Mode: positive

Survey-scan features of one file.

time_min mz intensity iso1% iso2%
2.73 219.138 8.2e1 - -
2.93 474.177 1.9e2 - -
3.04 298.100 1.0e2 - -
3.15 448.198 2.2e2 30 -
3.20 205.100 1.9e2 - -
3.26 561.247 7.9e1 27 -
3.27 128.955 5.6e1 - -
3.60 581.151 4.1e3 31 8
3.60 563.146 8.9e1 - -
3.60 584.176 7.2e1 - -
3.60 613.145 6.8e1 - -
3.60 607.614 5.8e1 - -
3.61 580.156 7.0e1 - -
3.64 177.059 1.1e2 - -
3.79 595.171 1.1e2 - -
3.81 580.147 8.9e1 - -
3.86 581.150 4.2e3 - -
3.86 582.161 1.3e3 25 -
3.86 1161.309 9.6e1 - -
3.86 613.147 9.4e1 - -
3.86 608.111 6.8e1 - -
3.86 635.073 5.2e1 - -
3.86 245.193 8.1e1 - -
3.86 634.068 7.0e1 - -
3.87 1145.316 5.3e1 - -
3.88 565.155 3.8e3 32 8
3.88 547.156 1.2e2 - -
3.92 612.170 2.3e3 26 7
3.92 449.114 1.9e2 28 -
3.92 610.158 1.9e2 - -
3.92 664.080 1.8e2 - -
3.92 643.160 1.5e2 23 -
3.92 665.082 1.3e2 - -
3.92 1221.323 9.0e1 - -
3.92 1275.253 6.5e1 - -
3.93 665.090 1.5e2 - -
3.93 609.156 7.1e1 - -
3.95 515.145 7.8e1 - -
4.00 595.175 1.5e2 43 -
4.00 337.061 1.1e2 - -
4.05 245.192 7.9e1 - -
4.06 565.157 2.9e3 30 8
4.06 547.155 7.0e1 - -
4.08 437.992 1.0e2 - -
4.08 434.021 8.1e1 24 44
4.08 727.223 7.7e1 - -
4.08 340.079 5.0e2 20 -
4.08 437.999 1.1e2 - -
4.08 731.057 9.9e1 - -
4.10 611.164 9.9e1 - -
4.12 449.107 1.7e3 26 -
4.15 618.073 6.6e1 38 -
4.16 566.163 1.5e3 25 -
4.16 547.152 1.7e2 27 -
4.16 587.144 6.0e1 - -
4.16 1182.226 5.8e1 - -
4.17 619.079 5.6e1 - -
4.18 664.078 5.2e1 - -
4.19 130.971 5.9e1 - -
4.25 236.187 2.8e2 - -
4.28 433.120 2.7e2 27 -
4.28 648.085 2.3e2 64 25
4.29 596.175 2.4e3 23 5
4.29 1242.249 1.3e2 94 41
4.29 651.104 5.3e1 - -
4.34 480.229 4.4e2 29 -
4.38 179.075 7.5e1 - -
4.38 810.128 6.0e1 - -
4.39 757.205 5.4e3 35 9
4.39 565.165 1.4e2 21 -
4.39 756.201 6.0e1 - -
4.40 811.127 6.9e1 40 -
4.41 787.216 3.0e3 34 12
4.41 626.186 2.2e3 24 6
4.42 482.246 2.2e2 30 -
4.42 678.099 1.4e2 - -
4.42 463.131 1.2e2 - -
4.42 679.103 1.0e2 - -
4.42 819.209 5.0e1 - -
4.46 480.229 3.9e2 27 -
4.47 113.967 6.1e1 - -
4.48 611.165 7.6e1 32 -
4.50 482.246 1.4e2 - -
4.52 683.153 4.6e2 29 -
4.52 653.142 6.4e1 - -
4.54 319.090 8.5e1 - -
4.55 596.180 5.4e1 - -
4.56 433.118 3.9e2 27 5
4.61 581.160 8.0e1 - -
4.62 130.972 6.4e1 - -
4.63 339.077 2.1e2 - -
4.65 503.198 4.9e2 31 7
4.65 311.134 1.4e2 - -
4.65 341.145 1.3e2 - -
4.65 538.235 1.2e2 - -
4.65 669.172 1.2e2 - -
4.65 323.133 1.0e2 - -
4.65 593.156 8.0e1 - -
4.66 757.206 2.9e2 37 13
4.66 520.200 1.2e2 - -
4.68 787.219 6.6e1 - -
4.68 147.048 1.9e2 - -
4.71 463.128 3.3e2 25 -
4.73 449.111 1.1e3 26 6
4.74 448.105 5.2e1 - -
4.74 339.080 1.0e2 - -
4.76 479.124 1.2e2 - -
4.85 801.232 4.2e3 36 11
4.85 147.047 7.4e1 - -
4.86 741.210 4.1e3 35 10
4.86 331.087 1.5e2 - -
4.86 493.141 1.3e2 - -
4.86 795.142 5.1e1 - -
4.87 771.215 8.1e3 31 9
4.88 825.138 9.9e1 45 -
4.88 744.228 8.8e1 - -
4.90 655.193 1.8e2 45 -
4.90 347.083 5.6e1 - -
4.90 385.137 5.5e1 - -
4.96 579.177 1.4e2 - -
4.97 182.196 5.1e1 12 -
5.03 639.197 1.1e3 29 -
5.06 609.191 2.7e2 - -
5.07 609.186 2.3e2 28 -
5.10 577.161 3.0e2 28 -
5.12 626.184 5.7e1 - -
5.12 741.209 4.1e2 38 11
5.12 317.035 9.9e1 - -
5.12 595.179 5.9e1 - -
5.13 741.216 3.0e2 53 15
5.15 801.235 5.6e1 - -
5.17 771.224 2.6e2 50 14
5.20 433.120 2.3e2 - -
5.23 353.090 2.4e2 22 -
5.26 859.202 3.2e2 47 15
5.28 493.130 3.6e3 36 -
5.28 588.084 7.0e1 - -
5.29 985.270 1.1e3 45 16
5.29 495.148 3.2e2 - -
5.29 1038.186 9.9e1 84 46
5.29 592.059 6.3e1 29 13
5.30 492.132 1.0e2 - -
5.30 331.089 9.1e1 - -
5.30 829.201 6.6e1 60 20
5.31 955.262 1.0e2 62 -
5.32 829.191 9.1e1 50 14
5.33 463.126 9.8e2 26 -
5.34 845.225 9.7e1 47 -
5.38 128.955 6.0e1 - -
5.48 659.204 7.2e1 - -
5.50 831.242 1.2e2 - -
5.52 493.139 2.4e2 21 -
5.52 494.141 5.7e1 - -
5.54 689.215 4.0e2 40 12
5.56 801.237 6.5e1 - -
5.63 659.206 1.3e2 32 -
5.67 801.231 1.7e2 - -
5.72 689.214 4.4e2 - -
5.75 771.221 7.4e1 - -
5.78 411.043 1.4e2 23 -
5.81 130.970 7.1e1 - -
5.86 141.965 5.3e1 - -
5.89 113.968 6.2e1 - -
6.02 113.967 7.8e1 - -
6.05 699.195 5.6e1 - -
6.14 130.970 7.6e1 11 -
6.14 689.213 7.5e1 - -
6.27 128.955 6.2e1 - -
6.45 113.966 7.5e1 - -
6.60 141.965 5.1e1 - -
6.68 141.965 5.2e1 - -
6.76 186.962 5.5e1 - -
6.84 128.953 5.4e1 - -
7.09 331.085 3.3e2 - -
7.13 527.162 1.1e2 - -
7.13 113.965 6.4e1 - -
7.15 293.216 1.6e2 22 -
7.15 710.376 7.6e1 - -
7.15 276.211 6.7e1 - -
7.16 195.141 7.7e1 - -
7.18 364.137 1.2e2 25 -
7.18 710.370 7.1e1 54 -
7.18 266.067 5.4e1 - -
7.19 275.203 2.7e2 - -
7.25 128.955 6.7e1 - -
7.29 158.966 1.5e2 - -
7.31 527.162 7.4e1 - -
7.33 130.970 6.9e1 - -
7.34 186.962 5.6e1 - -
7.57 195.143 9.1e1 - -
7.58 277.223 7.8e1 - -
7.58 353.234 5.4e1 - -
7.59 266.065 5.1e1 - -
7.60 307.094 6.0e1 - -
7.63 714.408 5.6e1 - -
7.64 295.233 1.4e2 21 -
7.64 277.219 9.2e1 - -
7.69 161.136 1.1e2 - -
7.71 238.070 6.6e1 - -
7.73 279.097 6.4e1 - -
7.80 130.970 7.2e1 - -
7.88 113.967 7.0e1 - -
7.99 549.313 1.2e2 - -
8.02 567.328 6.7e1 - -
8.13 186.961 6.2e1 - -
8.30 128.955 5.6e1 - -
8.46 130.971 6.2e1 - -
8.52 141.964 5.0e1 - -
8.65 113.967 7.1e1 - -
8.65 128.955 6.0e1 - -
8.75 130.969 5.6e1 - -
8.92 186.964 5.7e1 - -
9.03 418.228 1.1e2 - -
9.03 130.971 5.4e1 - -
9.06 404.212 5.5e1 - -
9.10 186.962 5.2e1 - -
9.12 432.244 1.4e2 - -
9.21 387.183 4.9e2 28 -
9.21 409.168 7.6e1 - -
9.21 121.069 5.4e1 - -
9.22 418.226 1.1e2 - -
9.22 105.072 6.8e1 - -
9.27 186.963 5.2e1 - -
9.64 158.968 1.2e2 10 -
9.71 186.963 5.5e1 - -
10.06 113.967 5.9e1 - -
10.46 730.298 6.5e1 72 -
10.47 699.365 5.5e1 - -
10.47 367.154 5.4e1 33 -
10.47 354.275 5.0e1 - -
10.55 476.287 6.8e1 - -
10.62 518.330 2.1e2 32 -
10.71 699.360 6.8e1 - -
10.72 353.275 1.9e2 - -
10.72 694.408 1.2e2 33 -
10.73 730.291 7.5e1 57 -
10.73 367.148 5.3e1 - -
10.74 699.371 6.1e1 43 -
10.86 519.337 6.3e1 - -
10.87 113.968 5.8e1 - -
11.10 277.222 8.3e1 - -
11.27 333.250 6.0e1 - -
11.42 479.305 5.9e1 - -
11.42 579.289 6.1e1 - -
11.45 487.246 6.6e1 - -
11.47 335.266 5.3e1 - -
11.49 353.271 1.4e2 - -
11.59 478.299 3.3e2 26 -
11.59 333.247 5.2e1 - -
11.60 487.250 9.0e1 - -
11.61 335.267 6.2e1 25 -
11.64 520.345 7.5e2 27 -
11.70 579.291 5.7e1 34 -
11.71 537.310 6.4e1 30 -
11.72 353.276 1.8e2 30 -
11.90 141.966 5.0e1 - -
12.14 401.296 6.5e1 19 -
12.15 335.283 7.8e1 - -
12.15 380.341 5.6e1 - -
12.22 454.303 5.9e1 - -
12.27 496.347 2.1e2 29 -
12.34 158.968 5.4e1 - -
12.61 522.359 1.0e2 - -
12.63 839.504 5.0e1 61 -
12.79 139.993 5.7e1 - -
13.07 839.507 5.6e1 - -
13.29 184.990 5.7e1 - -
13.46 143.966 5.3e1 - -
13.51 311.261 7.9e1 - -
13.56 139.992 8.1e1 - -
13.58 311.266 7.7e1 - -
13.70 311.263 9.8e1 22 -
13.83 184.988 6.2e1 - -
14.11 111.522 6.0e1 - -
14.18 279.236 5.5e1 - -
14.19 143.964 6.8e1 - -
14.26 531.411 5.8e1 - -
14.60 311.265 5.1e1 - -
14.67 637.311 6.4e1 - -
14.73 311.262 5.5e1 - -
14.76 447.255 1.6e2 - -
14.76 141.986 5.5e1 - -
14.76 505.263 5.3e1 - -
14.79 465.266 1.8e2 26 14
14.79 505.260 6.0e1 - -
14.83 448.262 5.2e1 - -
14.84 539.199 7.4e1 - -
14.89 140.999 5.7e1 - -
14.92 447.259 1.0e2 - -
14.92 243.889 6.7e1 - -
14.99 885.558 6.0e1 - -
15.03 243.889 8.0e1 - -
15.06 885.571 5.3e1 - -
15.08 243.892 8.5e1 - -
15.08 182.970 7.0e1 - -
15.09 115.968 5.7e1 - -
15.13 141.978 1.4e2 - -
15.14 143.965 1.2e2 - -
15.14 182.974 8.4e1 - -
15.14 141.986 9.2e1 - -
15.14 140.998 8.2e1 - -
15.17 111.017 8.1e2 - -
15.17 139.992 2.1e2 - -
15.18 112.017 4.3e2 - -
15.20 243.890 8.3e1 22 -
15.21 111.523 1.5e2 - -
15.21 145.960 5.3e1 - -
15.22 885.568 5.5e1 - -
15.23 141.963 7.6e1 - -
15.23 223.993 5.3e1 - -
15.25 112.520 9.4e1 - -
15.25 113.018 9.2e1 - -
15.25 223.996 6.0e1 - -
15.25 184.990 1.3e2 10 -
15.26 182.970 8.6e1 - -
15.26 100.014 5.9e1 - -
15.27 144.987 5.5e1 - -
15.29 186.984 6.1e1 - -
15.31 593.279 1.3e2 43 -
15.31 110.020 6.9e1 - -
15.33 885.561 5.7e1 - -
15.36 100.510 2.2e2 - -
15.36 113.968 5.1e1 - -
15.37 144.985 5.4e1 - -
15.43 186.979 6.0e1 - -
15.44 550.544 5.3e1 - -
15.45 885.574 5.0e1 - -
15.47 552.554 5.7e1 - -
15.50 182.973 8.0e1 - -
15.50 566.575 5.1e1 - -
15.51 564.552 6.2e1 - -
15.51 550.538 5.7e1 - -
15.53 141.964 7.8e1 - -
15.54 578.566 6.1e1 - -
15.54 223.996 5.3e1 - -
15.55 182.969 6.8e1 - -
15.58 592.587 5.1e1 53 -
15.59 552.554 6.4e1 37 -
15.60 578.574 5.7e1 - -
15.60 566.563 5.4e1 - -
15.60 538.546 5.2e1 - -
15.61 384.356 7.7e1 - -
15.63 339.354 6.2e1 - -
15.63 141.990 5.8e1 - -
15.64 592.578 5.9e1 - -
15.65 576.550 5.2e1 - -
15.68 338.346 3.0e2 27 -
15.68 536.523 5.4e1 - -
15.69 406.334 1.4e2 32 -
15.69 590.571 5.6e1 - -
15.69 140.997 6.0e1 - -
15.70 566.573 6.5e1 - -
15.70 524.526 5.1e1 - -
15.71 592.577 6.6e1 56 -
15.71 550.539 6.5e1 - -
15.71 552.562 5.8e1 - -
15.72 937.597 1.3e2 50 -
15.72 141.964 6.6e1 - -
15.72 538.544 6.6e1 - -
15.72 582.605 5.0e1 - -
15.73 594.607 6.1e1 - -
15.74 139.992 1.2e2 - -
15.74 564.547 6.0e1 - -
15.75 540.552 5.3e1 - -
15.76 932.637 6.3e1 - -
15.76 144.987 5.9e1 - -
15.76 604.588 5.0e1 - -
15.78 592.585 6.7e1 - -
15.80 182.972 5.8e1 - -
15.80 243.889 5.0e1 - -
15.81 395.225 9.4e1 - -
15.81 397.214 6.3e1 - -
15.82 576.557 5.6e1 - -
15.82 141.961 5.4e1 - -
15.83 580.581 6.2e1 - -
15.83 620.616 5.6e1 - -
15.88 566.568 7.5e1 - -
15.88 606.600 5.5e1 61 -
15.90 552.552 6.8e1 47 -
15.91 141.966 7.9e1 - -
15.91 604.586 5.6e1 - -
15.91 618.607 5.2e1 - -
15.93 580.590 7.4e1 - -
15.93 184.988 5.3e1 - -
15.94 648.651 5.3e1 - -
15.94 524.522 5.1e1 48 -
15.95 592.580 7.0e1 - -
15.95 564.557 6.7e1 - -
15.95 590.574 6.3e1 - -
15.95 562.543 5.0e1 - -
15.96 608.618 6.5e1 - -
15.96 538.539 5.6e1 - -
15.97 620.616 5.6e1 - -
15.98 284.300 1.1e2 - -
15.99 566.568 6.5e1 - -
16.01 582.596 5.6e1 - -
16.01 141.000 5.4e1 - -
16.01 620.628 5.3e1 - -
16.02 139.990 7.0e1 - -
16.02 592.590 6.4e1 - -
